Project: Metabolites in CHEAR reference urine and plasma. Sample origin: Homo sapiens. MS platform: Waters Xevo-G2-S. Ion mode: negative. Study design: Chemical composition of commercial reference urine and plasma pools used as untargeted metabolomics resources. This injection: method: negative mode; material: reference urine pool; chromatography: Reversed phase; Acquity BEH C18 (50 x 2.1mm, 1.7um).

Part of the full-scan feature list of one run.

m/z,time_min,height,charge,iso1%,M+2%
261.008,1.86,1.2e6,1,10,7
258.992,1.86,3.3e5,1,11,-
226.018,1.86,7.1e4,-,-,-
274.039,1.86,6.8e4,-,-,-
194.961,1.86,5.1e4,-,-,-
181.051,1.86,4.1e4,-,-,-
179.035,1.86,4.0e4,-,-,-
285.002,1.86,3.4e4,-,-,-
367.159,1.87,2.6e5,1,22,-
500.081,1.87,4.2e4,1,24,-
206.960,1.87,4.2e4,-,-,-
153.019,1.89,7.4e4,-,-,-
401.011,1.89,5.9e4,1,17,-
215.001,1.89,3.9e4,-,-,-
173.987,1.91,4.3e5,-,-,-
476.114,1.91,1.1e5,1,27,10
386.997,1.91,1.1e5,1,16,23
372.113,1.91,9.0e4,-,-,-
425.012,1.91,6.8e4,1,19,28
189.040,1.93,7.8e4,-,-,-
470.070,1.93,5.6e4,1,26,15
728.139,1.93,4.4e4,1,35,-
212.003,1.94,6.6e6,1,9,5
276.001,1.94,6.2e4,-,-,-
216.982,1.96,1.3e6,1,8,-
295.028,1.96,3.5e5,1,14,7
369.174,1.96,1.9e5,1,22,8
137.024,1.96,9.2e4,1,9,-
152.986,1.96,8.8e4,-,-,-
167.036,1.96,7.4e4,-,-,-
175.061,1.96,7.2e4,-,-,-
194.047,1.96,4.3e4,-,-,-
246.993,1.98,1.3e6,1,10,-
273.008,1.98,5.0e5,1,12,-
192.981,1.98,4.7e5,1,6,6
232.976,1.98,3.3e5,1,9,7
343.086,1.98,1.3e5,1,17,-
242.996,1.98,9.6e4,-,-,-
357.101,1.98,5.2e4,-,-,-
261.079,1.98,4.2e4,-,-,-
370.097,1.98,4.1e4,1,21,-
245.013,2.00,5.1e5,-,-,-
238.969,2.00,4.4e4,-,-,-
191.001,2.01,1.1e5,1,9,-
230.013,2.03,2.7e6,-,-,-
263.104,2.03,3.7e5,1,14,2
233.012,2.03,2.7e5,1,10,-
389.093,2.03,1.5e5,1,17,9
150.056,2.03,1.2e5,1,9,-
461.033,2.03,3.8e4,-,-,-
527.215,2.03,3.7e4,-,-,-
275.023,2.05,2.7e5,1,12,-
188.987,2.05,1.9e5,1,8,-
258.044,2.05,3.4e4,-,-,-
305.034,2.06,3.0e5,-,-,-
242.013,2.06,2.9e5,1,12,-
260.023,2.06,1.5e5,-,-,-
241.002,2.06,6.5e4,-,-,-
124.991,2.08,9.0e5,1,3,5
96.960,2.08,4.7e5,-,-,-
306.031,2.08,1.6e5,1,23,-
405.119,2.08,4.5e4,-,-,-
331.122,2.08,3.4e4,-,-,-
383.154,2.10,2.0e5,1,22,-
363.076,2.10,8.7e4,-,-,-
333.064,2.10,4.1e4,-,-,-
523.149,2.10,3.5e4,-,-,-
147.030,2.11,2.7e5,-,-,-
219.051,2.11,1.6e5,1,10,-
249.007,2.11,1.5e5,1,10,-
385.167,2.11,9.8e4,1,23,44
437.070,2.11,7.0e4,-,-,-
439.162,2.11,5.3e4,1,23,53
309.101,2.11,4.7e4,-,-,-
202.072,2.11,4.6e4,-,-,-
161.045,2.11,3.5e4,-,-,-
227.997,2.13,7.3e5,1,11,4
397.151,2.13,3.3e5,1,21,-
204.981,2.13,2.5e5,1,9,4
182.028,2.13,1.5e5,1,14,-
165.042,2.13,1.1e5,-,-,-
413.200,2.13,1.0e5,1,26,36
203.997,2.13,1.0e5,-,-,-
465.250,2.13,8.9e4,1,26,-
311.072,2.13,7.3e4,-,-,-
195.033,2.13,6.2e4,-,-,-
302.115,2.13,5.4e4,-,-,-
528.245,2.13,3.5e4,-,-,-
234.995,2.13,3.4e4,-,-,-
417.212,2.13,3.4e4,-,-,-
283.083,2.15,1.6e5,1,14,-
188.056,2.15,1.3e5,-,-,-
303.018,2.15,9.1e4,1,16,-
336.040,2.16,7.3e4,1,16,-
197.068,2.16,6.2e4,-,-,-
289.039,2.16,5.1e4,1,20,-
512.268,2.16,3.7e4,1,33,-
258.993,2.16,3.4e4,-,-,-
215.103,2.18,6.5e4,-,-,-
262.988,2.18,6.4e4,-,-,-
383.044,2.18,3.4e4,-,-,-
174.040,2.20,1.6e5,-,-,-
350.088,2.22,5.3e4,1,21,-
129.019,2.24,3.3e5,1,6,-
173.009,2.24,3.2e5,1,7,-
85.029,2.24,1.4e5,-,-,-
330.029,2.24,9.3e4,1,16,-
111.008,2.24,9.1e4,-,-,-
300.018,2.24,5.9e4,-,-,-
274.003,2.25,3.0e5,1,13,6
339.066,2.25,3.7e4,-,-,-
263.023,2.27,2.5e5,1,11,7
258.008,2.27,1.3e5,-,-,-
268.997,2.27,6.6e4,-,-,-
248.096,2.27,5.6e4,-,-,-
222.992,2.29,1.2e6,1,8,6
411.130,2.29,1.4e5,1,20,-
528.264,2.29,8.0e4,1,29,-
155.001,2.29,7.2e4,-,-,-
168.982,2.29,4.2e4,-,-,-
195.052,2.30,6.0e5,1,9,-
182.997,2.30,1.3e5,-,-,-
96.960,2.30,6.5e4,-,-,-
242.049,2.30,5.7e4,-,-,-
342.101,2.30,5.0e4,-,-,-
180.028,2.30,3.6e4,-,-,-
345.156,2.32,2.5e5,1,19,-
272.944,2.32,6.6e4,-,-,-
270.946,2.32,6.1e4,-,-,-
208.065,2.32,6.0e4,-,-,-
154.965,2.32,5.1e4,-,-,-
254.982,2.34,1.4e6,1,7,6
433.208,2.34,1.4e5,1,23,-
299.125,2.34,8.8e4,-,-,-
175.024,2.34,7.9e4,-,-,-
343.067,2.34,5.5e4,-,-,-
375.129,2.34,4.8e4,-,-,-
435.222,2.34,4.2e4,-,-,-
216.033,2.36,1.2e5,-,-,-
187.072,2.36,1.2e5,-,-,-
173.057,2.36,9.7e4,-,-,-
399.166,2.36,7.2e4,-,-,-
155.046,2.36,5.5e4,-,-,-
303.072,2.36,5.3e4,-,-,-
361.150,2.36,5.1e4,-,-,-
373.114,2.36,4.9e4,1,24,-
163.061,2.36,3.6e4,-,-,-
201.009,2.36,3.5e4,-,-,-
222.765,2.37,5.9e5,-,-,-
224.763,2.37,4.5e5,-,-,-
214.018,2.37,4.5e5,1,11,-
221.066,2.37,2.5e5,-,-,-
220.767,2.37,2.3e5,-,-,-
232.028,2.37,9.8e4,-,-,-
194.996,2.37,8.8e4,-,-,-
226.761,2.37,8.7e4,-,-,-
144.045,2.37,6.3e4,-,-,-
293.032,2.37,3.3e4,-,-,-
194.049,2.39,1.3e5,-,-,-
600.285,2.39,1.1e5,1,33,21
139.006,2.39,8.7e4,-,-,-
198.991,2.39,5.7e4,-,-,-
217.083,2.39,4.5e4,-,-,-
230.114,2.41,7.5e4,-,-,-
263.009,2.41,7.5e4,-,-,-
300.040,2.41,7.3e4,-,-,-
511.291,2.41,5.6e4,1,34,-
341.087,2.41,5.4e4,-,-,-
381.013,2.41,4.6e4,-,-,-
363.166,2.41,4.1e4,1,26,-
505.265,2.41,3.4e4,-,-,-
149.045,2.42,6.4e5,1,6,-
405.177,2.42,4.0e5,1,20,-
177.040,2.42,1.8e5,1,10,-
280.028,2.42,1.2e5,1,16,-
220.980,2.42,9.0e4,-,-,-
270.978,2.42,5.8e4,-,-,-
383.098,2.42,5.8e4,-,-,-
159.030,2.42,5.5e4,-,-,-
131.035,2.42,5.2e4,-,-,-
413.145,2.42,4.3e4,-,-,-
191.000,2.42,3.9e4,-,-,-
407.189,2.42,3.6e4,-,-,-
229.001,2.42,3.5e4,-,-,-
427.198,2.42,3.5e4,-,-,-
182.046,2.44,3.3e5,1,11,-
219.051,2.44,2.3e5,1,9,-
258.062,2.44,1.4e5,1,14,-
285.061,2.44,1.1e5,1,14,-
371.099,2.44,1.1e5,1,20,-
138.056,2.44,9.6e4,1,8,-
188.056,2.44,6.7e4,-,-,-
301.055,2.44,5.9e4,-,-,-
449.203,2.44,3.8e4,-,-,-
249.062,2.46,3.6e5,1,12,-
539.251,2.46,2.4e5,1,29,24
171.030,2.46,1.9e5,-,-,-
379.161,2.46,1.3e5,1,22,-
245.078,2.46,1.3e5,-,-,-
180.033,2.46,1.3e5,-,-,-
189.040,2.46,8.9e4,-,-,-
459.151,2.46,6.0e4,1,20,-
163.024,2.46,5.4e4,-,-,-
109.029,2.46,5.2e4,-,-,-
127.040,2.46,4.7e4,-,-,-
153.019,2.46,4.5e4,-,-,-
291.083,2.46,4.5e4,-,-,-
369.083,2.46,4.3e4,-,-,-
393.049,2.46,3.8e4,-,-,-
403.161,2.46,3.7e4,1,21,-
477.234,2.46,3.3e4,-,-,-
205.035,2.47,5.3e5,1,8,2
170.994,2.47,1.1e5,-,-,-
147.030,2.47,1.0e5,-,-,-
216.099,2.47,8.4e4,-,-,-
359.056,2.47,5.3e4,1,17,-
187.025,2.47,4.8e4,-,-,-
173.093,2.47,4.5e4,-,-,-
125.024,2.49,6.2e4,-,-,-
111.009,2.51,1.1e6,1,6,1
87.008,2.51,6.6e4,-,-,-
191.020,2.53,6.1e6,1,6,2
326.088,2.53,2.1e5,-,-,-
129.019,2.53,9.6e4,-,-,-
216.033,2.53,5.1e4,-,-,-
173.009,2.55,7.0e5,1,7,-
154.998,2.55,6.6e4,-,-,-
135.030,2.56,1.4e6,1,5,1
300.040,2.56,1.3e5,-,-,-
75.008,2.56,5.4e4,-,-,-
117.019,2.56,4.8e4,-,-,-
179.056,2.58,5.9e5,1,7,-
124.991,2.60,2.9e5,1,3,5
151.026,2.60,9.9e4,-,-,-
197.068,2.61,2.9e5,1,9,-
539.251,2.61,8.2e4,-,-,-
278.071,2.61,7.6e4,-,-,-
181.037,2.65,1.4e6,1,9,-
363.081,2.65,1.1e5,-,-,-
317.074,2.65,3.8e4,-,-,-
379.034,2.66,7.1e4,-,-,-
215.033,2.68,1.1e5,1,8,36
224.062,2.68,3.4e4,-,-,-
495.224,2.70,5.3e4,-,-,-
191.056,2.72,7.8e5,1,7,1
373.100,2.72,3.7e4,-,-,-
160.842,2.73,2.9e5,-,-,-
162.839,2.73,2.7e5,-,-,-
541.266,2.73,2.0e5,1,31,7
164.836,2.73,8.3e4,-,-,-
165.040,2.73,4.1e4,-,-,-
627.376,2.73,3.4e4,-,-,-
197.808,2.75,1.8e6,-,-,-
195.811,2.75,1.4e6,-,-,-
199.805,2.75,8.8e5,-,-,-
201.802,2.75,1.8e5,-,-,-
319.103,2.75,1.1e5,1,16,-
507.209,2.75,8.4e4,-,-,-
193.815,2.75,7.1e4,-,-,-
154.998,2.75,4.3e4,-,-,-
191.128,2.75,3.6e4,-,-,-
198.808,2.75,3.3e4,-,-,-
179.056,2.77,1.1e6,1,7,2
161.045,2.77,8.7e4,1,7,-
174.839,2.77,7.4e4,-,-,-
172.842,2.77,7.4e4,-,-,-
264.055,2.77,5.0e4,1,21,-
134.894,2.78,1.4e5,-,-,-
153.868,2.78,9.8e4,-,-,-
155.865,2.78,6.5e4,-,-,-
302.908,2.78,5.9e4,-,-,-
136.892,2.78,4.8e4,-,-,-
400.021,2.82,6.5e4,1,14,44
258.765,2.86,2.3e5,-,-,-
332.698,2.86,2.3e5,-,-,-
1004.087,2.86,2.1e5,1,13,83
108.902,2.86,1.9e5,-,-,-
334.695,2.86,1.8e5,-,-,-
1002.089,2.86,1.8e5,1,15,-
706.357,2.86,1.6e5,-,-,-
256.767,2.86,1.5e5,-,-,-
704.360,2.86,1.5e5,-,-,-
556.494,2.86,1.4e5,-,-,-
780.290,2.86,1.4e5,1,23,85
110.899,2.86,1.4e5,-,-,-
630.427,2.86,1.4e5,-,-,-
482.560,2.86,1.3e5,-,-,-
632.424,2.86,1.3e5,-,-,-
260.762,2.86,1.3e5,-,-,-
708.354,2.86,1.2e5,-,-,-
558.491,2.86,1.2e5,-,-,-
330.700,2.86,1.1e5,-,-,-
1008.082,2.86,1.1e5,-,-,-
480.563,2.86,1.1e5,-,-,-
778.292,2.86,1.0e5,1,27,-
1000.092,2.86,9.7e4,1,12,-
554.496,2.86,9.7e4,-,-,-
484.558,2.86,9.3e4,-,-,-
634.421,2.86,8.4e4,-,-,-
628.429,2.86,8.4e4,-,-,-
336.692,2.86,7.8e4,-,-,-
702.362,2.86,7.8e4,-,-,-
784.285,2.86,6.7e4,-,-,-
710.351,2.86,6.7e4,-,-,-
854.222,2.86,6.5e4,-,-,-
560.488,2.86,6.3e4,-,-,-
1010.080,2.86,6.1e4,-,-,-
856.220,2.86,5.9e4,-,-,-
406.630,2.86,5.8e4,-,-,-
408.627,2.86,5.7e4,-,-,-
930.153,2.86,4.7e4,-,-,-
852.225,2.86,4.3e4,-,-,-
858.217,2.86,4.2e4,-,-,-
486.555,2.86,4.2e4,-,-,-
776.296,2.86,4.0e4,1,24,-
928.156,2.86,4.0e4,-,-,-
636.419,2.86,3.9e4,-,-,-
262.759,2.86,3.9e4,-,-,-
1151.951,2.86,3.8e4,1,52,102
478.566,2.86,3.7e4,-,-,-
932.151,2.86,3.7e4,-,-,-
998.094,2.86,3.6e4,-,-,-
818.256,2.86,3.5e4,-,-,-
410.625,2.86,3.3e4,-,-,-
166.018,2.92,1.1e5,-,-,-
153.869,2.92,1.1e5,1,12,66
191.020,2.94,2.7e6,1,7,2
243.063,2.94,1.5e6,1,10,-
111.009,2.94,5.6e5,1,5,-
153.031,2.94,2.4e5,1,7,-
134.895,2.94,1.8e5,-,-,-
173.009,2.94,1.8e5,1,8,-
541.267,2.94,1.4e5,1,28,7
136.892,2.94,6.4e4,-,-,-
165.040,2.94,5.9e4,-,-,-
124.991,2.94,5.8e4,-,-,-
256.060,2.94,5.4e4,1,11,-
129.019,2.94,4.3e4,-,-,-
183.042,2.94,4.0e4,-,-,-
87.009,2.94,3.6e4,-,-,-
160.842,2.96,7.8e5,1,2,94
164.836,2.96,2.2e5,1,2,10
258.075,2.96,1.8e5,-,-,-
179.056,2.96,1.2e5,-,-,-
326.089,2.96,1.1e5,1,16,-
324.073,2.96,9.4e4,1,16,-
135.030,2.96,6.1e4,-,-,-
260.073,2.96,6.0e4,-,-,-
215.033,2.96,5.2e4,-,-,-
222.098,2.96,4.5e4,-,-,-
158.847,2.96,4.0e4,-,-,-
432.116,2.96,4.0e4,-,-,-
197.809,2.97,1.6e6,-,-,-
195.812,2.97,1.2e6,-,-,-
199.805,2.97,7.4e5,-,-,-
174.840,2.97,1.6e5,-,-,-
172.843,2.97,1.6e5,-,-,-
201.802,2.97,1.5e5,-,-,-
193.816,2.97,6.1e4,-,-,-
176.837,2.97,5.3e4,-,-,-
268.802,3.02,4.1e5,-,-,-
270.799,3.02,2.6e5,-,-,-
266.804,3.02,2.5e5,-,-,-
560.593,3.02,1.7e5,-,-,-
794.426,3.02,1.5e5,1,21,87
502.634,3.02,1.4e5,-,-,-
562.590,3.02,1.4e5,-,-,-
92.928,3.02,1.2e5,-,-,-
618.552,3.02,1.2e5,1,29,99
558.596,3.02,1.2e5,-,-,-
444.675,3.02,1.1e5,-,-,-
500.637,3.02,1.1e5,-,-,-
504.631,3.02,1.1e5,-,-,-
792.429,3.02,1.1e5,1,24,-
210.842,3.02,1.0e5,-,-,-
442.678,3.02,9.4e4,-,-,-
678.508,3.02,9.2e4,1,29,69
94.925,3.02,8.4e4,-,-,-
676.511,3.02,8.1e4,1,37,-
326.760,3.02,7.9e4,-,-,-
564.587,3.02,7.9e4,-,-,-
798.420,3.02,7.7e4,-,-,-
208.845,3.02,7.6e4,-,-,-
272.795,3.02,7.6e4,-,-,-
446.672,3.02,7.1e4,-,-,-
622.547,3.02,6.6e4,-,-,-
736.466,3.02,6.6e4,1,40,78
328.757,3.02,6.3e4,-,-,-
852.384,3.02,6.2e4,1,44,106
616.554,3.02,6.2e4,1,30,-
970.299,3.02,6.1e4,-,-,-
912.341,3.02,5.2e4,-,-,-
734.469,3.02,5.0e4,1,50,-
968.303,3.02,5.0e4,1,39,-
972.296,3.02,5.0e4,-,-,-
1030.257,3.02,4.8e4,-,-,-
506.628,3.02,4.8e4,-,-,-
212.839,3.02,4.7e4,-,-,-
150.887,3.02,4.7e4,-,-,-
152.884,3.02,4.5e4,-,-,-
